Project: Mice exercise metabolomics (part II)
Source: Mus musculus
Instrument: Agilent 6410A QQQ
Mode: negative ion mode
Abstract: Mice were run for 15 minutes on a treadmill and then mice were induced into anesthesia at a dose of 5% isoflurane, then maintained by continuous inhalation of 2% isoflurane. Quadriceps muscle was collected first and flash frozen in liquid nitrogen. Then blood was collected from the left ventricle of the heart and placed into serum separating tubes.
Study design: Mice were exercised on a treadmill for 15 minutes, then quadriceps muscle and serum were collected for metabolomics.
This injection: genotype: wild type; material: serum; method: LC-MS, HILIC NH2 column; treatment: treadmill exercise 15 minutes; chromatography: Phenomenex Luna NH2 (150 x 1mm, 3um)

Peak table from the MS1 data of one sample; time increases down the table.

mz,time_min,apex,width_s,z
261.057,18.95,1.1e3,13,-
331.108,18.95,8.5e2,27,-
339.037,18.97,1.3e3,28,-
503.277,18.97,1.2e3,55,1
176.045,18.97,1.1e3,17,-
312.909,18.99,1.4e3,25,-
274.054,19.02,1.6e3,28,-
364.892,19.02,1.5e3,21,-
219.845,19.02,8.4e2,14,-
136.941,19.04,1.9e3,15,-
310.905,19.04,1.5e3,23,-
209.938,19.04,1.5e3,21,-
287.917,19.04,1.4e3,6,-
345.092,19.04,1.2e3,28,-
115.081,19.04,9.4e2,4,-
487.285,19.05,2.0e3,57,-
162.842,19.09,1.6e3,32,-
489.277,19.09,1.2e3,12,1
199.808,19.09,1.0e3,31,-
197.810,19.10,2.3e3,55,-
336.900,19.10,1.6e3,34,-
157.127,19.10,1.2e3,12,-
330.920,19.10,8.9e2,14,-
255.237,19.12,3.4e3,21,1
325.021,19.12,2.3e3,28,-
255.824,19.12,1.6e3,29,-
138.942,19.12,9.5e2,6,-
234.926,19.14,2.5e3,24,-
174.954,19.14,2.2e3,17,-
246.891,19.14,9.6e2,8,-
288.912,19.15,4.2e3,28,-
249.038,19.15,3.3e3,28,-
134.896,19.15,1.3e3,15,-
268.902,19.15,1.1e3,28,-
470.260,19.15,9.8e2,12,-
956.975,19.17,3.3e3,429,-
248.974,19.17,2.3e3,6,-
292.894,19.17,1.8e3,25,-
214.917,19.17,1.1e3,22,-
297.823,19.17,9.8e2,5,-
488.288,19.20,8.7e2,10,-
327.023,19.22,1.2e3,15,-
283.275,19.24,1.6e3,7,-
167.989,19.24,1.4e3,6,-
345.101,19.24,1.1e3,6,-
78.967,19.24,1.0e3,6,-
136.944,19.25,2.1e3,7,-
134.905,19.25,1.2e3,6,-
196.920,19.25,8.5e2,5,-
364.899,19.27,1.8e3,7,-
310.911,19.27,1.6e3,14,-
250.987,19.27,1.0e3,7,-
249.047,19.29,3.0e3,7,-
258.932,19.29,2.8e3,6,-
234.931,19.29,2.4e3,7,1
174.963,19.29,2.3e3,5,-
503.281,19.29,1.0e3,14,-
366.894,19.29,9.8e2,15,-
138.950,19.30,1.1e3,7,-
248.983,19.32,2.1e3,7,-
194.916,19.32,1.2e3,8,-
489.285,19.32,1.1e3,17,-
255.825,19.35,1.3e3,5,-
219.851,19.35,9.4e2,10,-
806.990,19.35,8.4e2,54,-
982.997,19.37,1.5e3,106,1
339.037,19.37,1.3e3,28,-
250.982,19.37,1.3e3,33,-
196.909,19.37,1.1e3,6,-
249.037,19.39,2.7e3,5,-
132.940,19.39,1.7e3,5,-
157.126,19.39,1.3e3,13,-
384.997,19.40,1.3e3,22,-
134.900,19.40,1.1e3,8,-
197.042,19.42,1.7e3,9,-
483.979,19.42,1.2e3,12,-
306.079,19.44,2.6e3,68,-
499.955,19.44,2.3e3,9,-
503.998,19.44,2.3e3,7,1
853.049,19.44,1.4e3,5,-
485.971,19.44,1.1e3,8,-
158.929,19.44,1.1e3,7,-
408.017,19.44,9.6e2,6,-
537.914,19.45,2.1e3,8,-
521.940,19.45,1.6e3,8,1
483.986,19.45,1.1e3,9,-
501.949,19.47,1.6e3,11,-
967.003,19.47,1.4e3,30,-
539.908,19.47,1.1e3,9,-
891.007,19.47,9.3e2,6,-
246.893,19.49,8.9e2,15,-
248.973,19.52,2.1e3,10,-
249.039,19.54,2.9e3,53,1
134.896,19.54,1.1e3,57,-
193.057,19.55,8.7e2,15,-
255.235,19.57,3.4e3,33,-
418.113,19.57,1.9e3,5,-
503.281,19.59,1.3e3,26,1
348.044,19.59,8.4e2,21,-
325.019,19.60,2.0e3,9,-
176.045,19.60,1.3e3,8,-
196.908,19.60,1.2e3,9,-
297.823,19.60,8.6e2,10,-
325.023,19.62,2.4e3,15,-
336.904,19.62,1.8e3,8,-
174.953,19.62,1.8e3,9,-
157.125,19.62,1.5e3,14,-
257.926,19.62,9.5e2,10,-
155.950,19.62,9.2e2,23,-
287.915,19.65,2.1e3,58,-
489.279,19.65,1.1e3,21,-
197.041,19.65,1.1e3,8,-
289.912,19.65,9.4e2,28,-
314.905,19.65,9.0e2,23,-
503.275,19.65,9.0e2,13,-
173.960,19.67,1.5e3,26,-
255.825,19.67,1.4e3,14,-
197.809,19.72,1.7e3,23,-
261.059,19.72,1.2e3,40,-
221.843,19.72,8.6e2,17,-
138.943,19.75,8.6e2,39,-
283.270,19.77,1.7e3,14,-
160.848,19.77,1.5e3,18,-
160.844,19.79,1.7e3,23,-
327.020,19.79,1.1e3,25,-
285.102,19.79,9.9e2,31,-
257.929,19.79,9.9e2,9,-
364.892,19.80,2.4e3,34,1
195.814,19.80,1.7e3,32,-
59.017,19.80,1.4e3,47,-
219.846,19.80,1.2e3,55,-
197.044,19.82,9.7e2,9,-
558.066,19.84,3.0e3,112,-
162.841,19.84,1.6e3,57,-
176.048,19.84,1.3e3,71,-
268.904,19.85,1.2e3,52,-
336.901,19.87,2.3e3,20,-
248.976,19.87,1.9e3,17,-
132.939,19.87,1.7e3,49,-
199.808,19.87,9.4e2,65,-
380.019,19.87,8.6e2,8,-
258.927,19.89,3.0e3,9,-
489.277,19.89,1.1e3,17,-
311.912,19.89,8.4e2,37,-
325.020,19.90,2.3e3,12,-
330.921,19.90,1.3e3,44,-
487.286,19.92,2.0e3,135,-
285.099,19.94,1.0e3,10,-
261.062,19.95,1.2e3,13,-
345.087,19.95,1.1e3,11,-
345.011,19.97,2.3e3,9,-
196.906,19.97,1.3e3,30,-
191.023,19.99,4.0e3,36,-
338.996,19.99,2.9e3,8,-
195.812,20.00,1.6e3,24,-
314.905,20.00,9.0e2,13,-
193.055,20.00,8.5e2,48,-
257.822,20.02,1.7e3,37,-
274.057,20.02,1.2e3,19,-
248.975,20.04,2.1e3,28,-
171.143,20.04,9.9e2,22,-
335.906,20.04,9.6e2,11,-
199.806,20.09,9.9e2,12,-
248.049,20.09,8.7e2,13,-
258.925,20.10,3.5e3,11,-
283.267,20.10,1.7e3,80,-
339.033,20.14,1.4e3,37,-
116.963,20.14,1.0e3,7,-
952.418,20.14,1.0e3,9,-
433.296,20.15,1.3e3,40,-
489.281,20.17,1.3e3,23,-
197.810,20.19,2.3e3,31,-
312.910,20.19,2.0e3,58,1
289.913,20.20,9.6e2,6,-
173.958,20.24,1.8e3,10,-
299.822,20.24,1.1e3,13,-
156.948,20.24,9.0e2,22,-
229.014,20.24,8.4e2,16,-
255.825,20.25,1.5e3,38,-
257.821,20.25,1.5e3,7,-
442.019,20.25,1.4e3,9,-
327.019,20.25,8.9e2,36,-
138.940,20.25,8.4e2,7,-
268.901,20.27,1.1e3,9,-
209.937,20.29,1.9e3,70,-
194.913,20.30,1.3e3,23,-
289.917,20.30,9.0e2,6,-
311.914,20.30,8.9e2,7,-
248.046,20.32,9.5e2,16,-
749.256,20.32,8.4e2,7,-
233.927,20.34,3.4e3,66,-
234.925,20.34,3.4e3,52,-
249.040,20.34,2.8e3,13,-
174.955,20.34,2.7e3,56,-
136.939,20.34,2.3e3,63,-
749.249,20.34,1.1e3,10,-
907.919,20.34,1.0e3,8,-
255.235,20.37,3.5e3,31,-
214.917,20.39,1.7e3,155,-
219.849,20.39,1.1e3,54,-
